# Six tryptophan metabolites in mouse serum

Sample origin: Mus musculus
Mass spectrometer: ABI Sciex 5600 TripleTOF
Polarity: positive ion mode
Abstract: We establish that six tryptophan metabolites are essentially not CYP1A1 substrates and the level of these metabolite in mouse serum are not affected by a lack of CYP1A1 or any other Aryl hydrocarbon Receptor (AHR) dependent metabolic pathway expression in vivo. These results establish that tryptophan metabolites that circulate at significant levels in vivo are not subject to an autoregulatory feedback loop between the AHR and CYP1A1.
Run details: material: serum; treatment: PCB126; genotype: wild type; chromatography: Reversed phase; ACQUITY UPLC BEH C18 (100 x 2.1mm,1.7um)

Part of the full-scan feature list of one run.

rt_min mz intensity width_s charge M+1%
13.35 700.4233 1.5e3 19 - -
13.35 333.2048 9.2e2 31 - -
13.35 309.2049 8.9e2 59 - -
13.35 321.2403 7.2e2 55 - -
13.35 266.1740 4.7e2 14 - -
13.39 249.1841 1.8e3 10 - -
13.39 754.5361 1.3e3 24 1 67
13.39 560.3338 7.7e2 31 - -
13.39 624.3856 7.7e2 26 - -
13.39 740.5534 5.1e2 19 - -
13.43 703.5735 1.9e3 48 1 51
13.43 827.5382 1.6e3 33 - -
13.43 936.5415 1.4e3 31 - -
13.43 810.5918 1.3e3 19 - -
13.43 840.5614 1.3e3 33 - -
13.43 293.2101 1.3e3 14 - -
13.43 447.3811 7.3e2 17 - -
13.43 688.4166 4.2e2 33 - -
13.46 880.5408 1.5e3 24 - -
13.46 765.5263 1.1e3 38 - -
13.46 584.3435 9.3e2 19 - -
13.46 606.3802 7.7e2 21 - -
13.46 393.2584 7.1e2 19 - -
13.50 906.5681 9.0e2 36 - -
13.50 864.5630 8.8e2 21 - -
13.50 780.4202 7.1e2 17 - -
13.50 271.1499 6.2e2 26 - -
13.54 632.2918 1.6e3 12 - -
13.54 429.3720 1.5e3 52 - -
13.54 748.5435 1.2e3 17 - -
13.58 870.5487 1.9e3 24 - -
13.58 882.5750 1.8e3 19 - -
13.58 682.5610 1.6e3 21 - -
13.58 722.5542 1.5e3 43 - -
13.58 383.3669 1.5e3 86 - -
13.58 835.5933 1.5e3 12 - -
13.58 690.3979 1.2e3 21 - -
13.58 728.4223 1.1e3 26 - -
13.58 702.5611 1.1e3 26 - -
13.58 319.1605 9.9e2 36 - -
13.58 736.5252 8.4e2 24 - -
13.58 696.4071 8.3e2 21 - -
13.58 277.2159 6.7e2 14 - -
13.58 98.9610 6.4e2 55 - -
13.62 904.5519 2.1e3 24 - -
13.62 872.5635 1.9e3 21 - -
13.62 478.3261 1.8e3 26 - -
13.62 848.5649 1.6e3 31 - -
13.62 948.5031 1.5e3 19 - -
13.62 297.2416 1.3e3 40 - -
13.62 547.3572 1.3e3 17 - -
13.62 730.5359 1.2e3 38 - -
13.62 892.5900 1.2e3 36 - -
13.62 750.5618 1.1e3 26 - -
13.62 716.4420 1.1e3 19 - -
13.62 124.0862 9.2e2 57 - -
13.66 658.3683 2.1e3 19 - -
13.66 279.2310 2.0e3 12 - -
13.66 953.5415 1.5e3 19 - -
13.66 754.1534 1.5e3 14 - -
13.66 764.4347 1.4e3 24 - -
13.66 281.2490 1.3e3 12 - -
13.66 868.5325 1.2e3 31 - -
13.66 126.9619 9.8e2 86 - -
13.66 753.5772 9.5e2 33 - -
13.74 902.5382 2.1e3 19 - -
13.74 984.5219 1.2e3 21 - -
13.78 800.5238 2.1e3 36 - -
13.78 793.5654 1.7e3 36 - -
13.78 785.5805 1.6e3 24 - -
13.78 852.5436 1.6e3 12 - -
13.78 734.5599 1.6e3 45 - -
13.78 968.5319 1.4e3 26 - -
13.78 654.3895 1.2e3 14 - -
13.78 480.8230 9.4e2 14 - -
13.78 888.5570 9.1e2 48 - -
13.82 799.5647 1.8e3 33 - -
13.94 801.5787 1.8e3 40 - -
14.02 860.5366 9.3e2 17 - -
14.06 760.5681 1.8e3 17 - -
14.10 698.3998 2.0e3 19 - -
14.10 690.4207 1.9e3 24 - -
14.10 888.5545 1.9e3 14 - -
14.14 625.3926 1.2e3 17 - -
14.22 742.5643 2.0e3 17 - -
14.22 622.4040 1.7e3 14 - -
14.22 967.5250 1.7e3 17 - -
14.22 932.5285 1.7e3 10 - -
14.22 675.9769 1.1e3 12 - -
14.26 966.5049 2.2e3 19 - -
14.26 636.4267 1.6e3 17 - -
14.26 124.0860 1.1e3 19 - -
14.30 800.5730 1.6e3 24 - -
14.30 680.4156 1.6e3 36 - -
14.34 862.5083 2.0e3 21 - -
14.38 537.3013 1.0e3 24 - -
14.49 850.5728 2.0e3 29 - -
14.49 679.4148 1.6e3 17 - -
14.53 886.5448 2.2e3 24 - -
14.53 824.5752 2.0e3 10 - -
14.57 594.3787 2.1e3 14 - -
14.61 588.3680 8.9e2 19 - -
14.65 617.2806 1.9e3 12 - -
14.65 612.3206 1.7e3 14 - -
14.69 288.1402 1.6e3 10 - -
14.69 319.1613 1.5e3 10 - -
14.73 677.4208 1.7e3 19 - -
14.73 717.4470 1.4e3 36 - -
14.73 692.9265 1.2e3 14 - -
14.73 800.5847 1.0e3 19 - -
14.73 666.4329 9.4e2 14 - -
14.77 869.5344 1.9e3 55 - -
14.77 768.4696 1.8e3 21 - -
14.77 607.3779 1.7e3 17 - -
14.77 271.2630 1.5e3 24 - -
14.77 476.3080 1.3e3 17 - -
14.77 740.4386 1.2e3 12 - -
14.81 775.5684 1.4e3 33 - -
14.81 808.4681 1.4e3 24 - -
14.81 880.5422 1.2e3 21 - -
14.81 867.5738 1.2e3 14 - -
14.85 876.5366 1.7e3 14 - -
14.85 753.5258 1.1e3 21 - -
14.89 814.5418 2.0e3 26 - -
14.89 796.5470 1.2e3 29 - -
14.89 594.4313 6.4e2 10 - -
14.93 650.4357 1.6e3 59 - -
14.93 857.5788 1.5e3 17 - -
14.93 788.5494 1.1e3 17 - -
14.93 887.5223 9.0e2 21 - -
14.93 399.2520 8.2e2 14 - -
14.93 435.7695 8.1e2 29 - -
14.93 777.5827 7.8e2 19 - -
14.93 609.3875 7.2e2 21 - -
14.93 768.4562 6.6e2 17 - -
14.93 98.9609 5.5e2 36 - -
14.97 654.4324 1.4e3 19 - -
14.97 916.5235 1.3e3 29 - -
14.97 799.5670 1.2e3 31 - -
14.97 925.5248 8.5e2 12 - -
14.97 734.5604 8.4e2 40 - -
14.97 758.4626 6.6e2 10 - -
15.01 909.6679 1.7e3 12 - -
15.01 506.3556 1.2e3 21 - -
15.01 742.5728 1.1e3 14 - -
15.01 732.4502 1.1e3 19 - -
15.01 626.4018 8.5e2 14 - -
15.01 702.4364 8.3e2 12 - -
15.05 904.5497 1.7e3 21 - -
15.05 896.5909 1.3e3 14 - -
15.05 894.5328 6.1e2 17 - -
15.05 732.6118 4.9e2 14 - -
15.09 786.5725 1.5e3 14 - -
15.09 550.3359 1.3e3 17 - -
15.09 677.4362 1.2e3 24 - -
15.09 281.2490 9.8e2 29 - -
15.09 738.4468 7.8e2 19 - -
15.09 726.4306 7.2e2 19 - -
15.13 814.5549 2.1e3 10 - -
15.13 665.4230 1.8e3 19 - -
15.13 797.5312 1.1e3 10 - -
15.13 865.5677 9.2e2 26 - -
15.13 419.7486 9.1e2 26 - -
15.13 182.9618 6.9e2 48 - -
15.17 445.3666 1.9e3 45 - -
15.17 767.5395 1.4e3 26 - -
15.17 784.4779 1.4e3 24 - -
15.17 679.4378 1.3e3 24 - -
15.17 753.5137 1.2e3 29 - -
15.17 430.3763 1.1e3 38 - -
15.17 610.4055 1.0e3 26 - -
15.17 820.5927 9.7e2 19 - -
15.17 863.5491 9.7e2 29 - -
15.17 740.5317 7.6e2 33 - -
15.17 299.2946 5.1e2 24 - -
15.21 845.5391 1.6e3 31 - -
15.21 606.3776 1.2e3 14 - -
15.21 930.5654 1.2e3 17 - -
15.21 867.5814 1.2e3 10 - -
15.21 857.5921 1.0e3 12 - -
15.21 329.1944 6.8e2 24 - -
15.25 636.4244 1.7e3 21 - -
15.25 962.5602 1.6e3 45 - -
15.25 876.5879 1.4e3 21 - -
15.25 851.5736 1.3e3 24 - -
15.25 890.5428 1.2e3 19 - -
15.25 433.7481 1.0e3 26 - -
15.25 834.0314 1.0e3 10 - -
15.25 385.3456 9.9e2 29 - -
15.25 810.5243 9.2e2 29 - -
15.25 863.5015 9.1e2 36 - -
15.25 830.0548 8.7e2 26 - -
15.25 213.1095 6.9e2 38 - -
15.25 444.7578 5.9e2 29 - -
15.29 738.5459 1.6e3 12 - -
15.29 356.2930 1.6e3 36 - -
15.29 423.7644 1.5e3 36 - -
15.29 590.4255 1.4e3 14 - -
15.29 827.5364 1.4e3 33 - -
15.29 900.5141 1.4e3 21 - -
